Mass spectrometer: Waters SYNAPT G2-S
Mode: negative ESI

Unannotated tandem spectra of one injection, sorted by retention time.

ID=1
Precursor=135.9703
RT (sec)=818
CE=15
#m/z	intensità
86.420	100
99.925	70
70.211	35

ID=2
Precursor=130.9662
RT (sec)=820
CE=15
#m/z	intensità
118.815	100
106.159	69

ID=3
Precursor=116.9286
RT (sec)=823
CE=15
#m/z	intensità
116.931	100
99.924	97
86.564	59
97.558	47

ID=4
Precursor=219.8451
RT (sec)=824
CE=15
#m/z	intensità
166.867	100
171.897	37
166.872	22
137.910	21
205.832	19
184.878	18
120.022	14
159.893	14
116.951	11
152.893	11
184.052	9
203.068	9

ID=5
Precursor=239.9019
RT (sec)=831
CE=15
#m/z	intensità
150.916	100
148.900	47
222.862	27
96.959	27
149.906	23
132.908	22
162.893	20
151.886	17
86.976	17
100.956	16
130.965	14
207.042	14
84.931	12
170.887	11
179.895	11
152.889	10
160.891	10
135.932	9
136.923	9
172.903	9
164.894	8
207.859	8

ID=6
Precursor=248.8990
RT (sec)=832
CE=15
#m/z	intensità
136.922	100
152.918	80
180.912	44
167.881	23
103.919	20
135.915	14
172.885	11
137.909	11
233.150	10
125.979	8
149.890	6
168.888	6
184.904	6
177.065	6
137.888	5
168.911	5
167.876	4

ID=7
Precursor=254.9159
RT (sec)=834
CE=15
#m/z	intensità
149.907	100
151.924	57
118.943	39
194.904	24
131.896	20
78.961	17
150.177	16
166.959	16
186.929	16
209.088	13
76.970	13
132.903	13
135.044	12
222.829	11
211.886	11
221.874	11
147.893	10
238.861	10
135.917	9
192.870	9
151.911	9
156.912	9

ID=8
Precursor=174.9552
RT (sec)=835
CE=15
#m/z	intensità
159.892	100
118.031	67
95.952	63
97.929	39
103.105	39

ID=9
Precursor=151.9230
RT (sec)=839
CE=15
#m/z	intensità
136.937	100
135.916	92
96.961	47

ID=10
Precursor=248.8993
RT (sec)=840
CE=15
#m/z	intensità
136.923	100
167.882	87
168.881	58
180.913	56
234.153	35
169.876	30
103.919	28
135.913	27
167.890	26
96.960	25
232.843	25
152.918	22
168.886	20
230.845	19
185.885	18
210.866	15
168.893	14
206.843	13
104.075	13
186.871	12
229.842	12
232.860	10

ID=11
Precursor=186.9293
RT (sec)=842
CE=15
#m/z	intensità
118.942	100
162.890	42

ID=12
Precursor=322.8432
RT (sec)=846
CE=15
#m/z	intensità
254.855	100
186.930	28
238.865	18
225.869	16
158.936	15
258.846	11
149.905	11
188.917	11
118.940	11
150.909	11
149.910	10
285.831	10
256.854	9
197.028	9
122.033	8
183.010	8
205.037	8
249.833	8
305.825	7
165.901	7
306.826	6
245.148	6

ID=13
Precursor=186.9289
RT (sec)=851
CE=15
#m/z	intensità
118.942	100
110.898	78
140.023	42
142.890	39
103.921	32
167.882	32
95.953	29

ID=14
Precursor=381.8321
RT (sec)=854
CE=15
#m/z	intensità
247.840	100
270.830	96
167.881	73
180.914	66
225.873	29
206.868	28
256.814	28
274.892	25
227.920	25
271.829	23
227.846	22
229.844	22
269.832	21
148.900	20
207.873	20
228.853	20
272.835	20
225.866	19
178.893	18
207.859	17
272.826	17
276.158	17

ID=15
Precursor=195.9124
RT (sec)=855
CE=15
#m/z	intensità
152.893	100
135.914	19
99.926	18
96.959	15
88.934	14

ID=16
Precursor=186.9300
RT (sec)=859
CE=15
#m/z	intensità
158.891	100
144.900	87
118.940	81
118.945	53
168.866	45
96.958	32

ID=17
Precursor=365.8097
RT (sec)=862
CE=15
#m/z	intensità
227.849	100
245.860	69
228.849	23
147.891	23
167.881	16
267.826	16
287.834	13
347.904	11
246.857	10
229.855	10
249.844	10
247.863	9
229.846	9
268.846	9
301.277	9
245.870	9
289.827	8
302.786	8
267.839	7
229.916	7
298.947	7
120.947	7

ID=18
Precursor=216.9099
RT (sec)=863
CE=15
#m/z	intensità
96.960	100
98.963	50
99.948	34
98.957	18

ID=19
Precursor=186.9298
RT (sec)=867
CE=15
#m/z	intensità
118.941	100

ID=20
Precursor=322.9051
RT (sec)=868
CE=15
#m/z	intensità
254.856	100
186.929	40
256.853	32
118.944	27
303.847	27
225.870	14
240.844	10
196.859	9
286.845	9
288.807	9
136.950	8
278.818	8
258.850	8
271.829	8
306.858	8
280.841	7
119.050	6
243.835	6
254.916	6
255.180	6
246.868	6
118.941	6

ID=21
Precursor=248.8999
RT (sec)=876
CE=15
#m/z	intensità
136.923	100
167.883	88
180.913	48
152.917	29
137.924	24
119.015	19
168.170	19
89.026	17
103.919	17
135.914	16
90.933	16
154.917	14
181.912	13
168.863	11
224.048	11
188.849	10
79.957	9
185.893	9
173.981	9
125.152	8
154.010	8
185.866	8

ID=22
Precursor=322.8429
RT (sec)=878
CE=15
#m/z	intensità
254.857	100
256.850	43
209.862	24
183.017	23
186.933	20
207.859	20
183.011	18
225.870	16
206.865	15
118.942	14
190.890	14
96.970	12
148.901	11
99.925	9
135.916	8
119.052	8
188.878	8
183.006	8
180.914	7
116.945	7
170.869	6
238.823	6

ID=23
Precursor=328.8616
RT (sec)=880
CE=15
#m/z	intensità
260.873	100
118.943	39
227.848	13
245.862	12
152.894	11
286.845	11
205.846	9
143.042	8
152.918	8
262.868	7
161.919	7
216.924	7
120.937	7
168.892	6
180.909	6
184.876	6
240.819	6
148.898	5
156.959	5
202.919	5
181.877	5
252.926	5

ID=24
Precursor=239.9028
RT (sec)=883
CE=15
#m/z	intensità
96.961	100
150.914	70
207.860	28
162.895	28
151.895	24
169.203	23
148.903	22
222.864	22
151.887	21
130.968	18
160.044	18
160.892	18
164.895	17
206.871	16
222.053	15
132.904	14
145.017	14
223.862	14

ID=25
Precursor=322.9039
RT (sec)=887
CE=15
#m/z	intensità
254.855	100
186.929	44
183.013	22
186.925	15
118.940	14
226.868	13
184.018	11
225.868	10
290.814	9
261.844	6
197.031	6
236.822	6
170.007	6
254.971	6
255.855	6
307.826	6
202.824	5
187.930	5
207.858	5
149.905	4
142.938	4
178.970	4

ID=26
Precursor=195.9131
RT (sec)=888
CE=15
#m/z	intensità
152.896	100
179.914	36
152.891	30
96.960	25

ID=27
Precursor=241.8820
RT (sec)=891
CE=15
#m/z	intensità
208.862	100
164.895	81
132.903	61
236.826	45
151.889	29
207.855	26
207.862	25
153.882	24
196.885	24
79.955	22
150.914	20
170.881	20
152.894	19
152.889	18
93.032	18
78.959	17
84.961	16
147.891	15
135.083	14
151.898	14
152.037	13

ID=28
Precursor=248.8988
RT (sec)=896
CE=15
#m/z	intensità
136.921	100
152.920	94
167.880	71
135.915	52
180.909	51
180.914	48
103.919	45
147.893	27
103.925	21
228.929	20
185.869	19
138.918	18
168.906	12

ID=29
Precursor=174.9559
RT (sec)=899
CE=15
#m/z	intensità
134.060	100
159.893	72
118.625	42
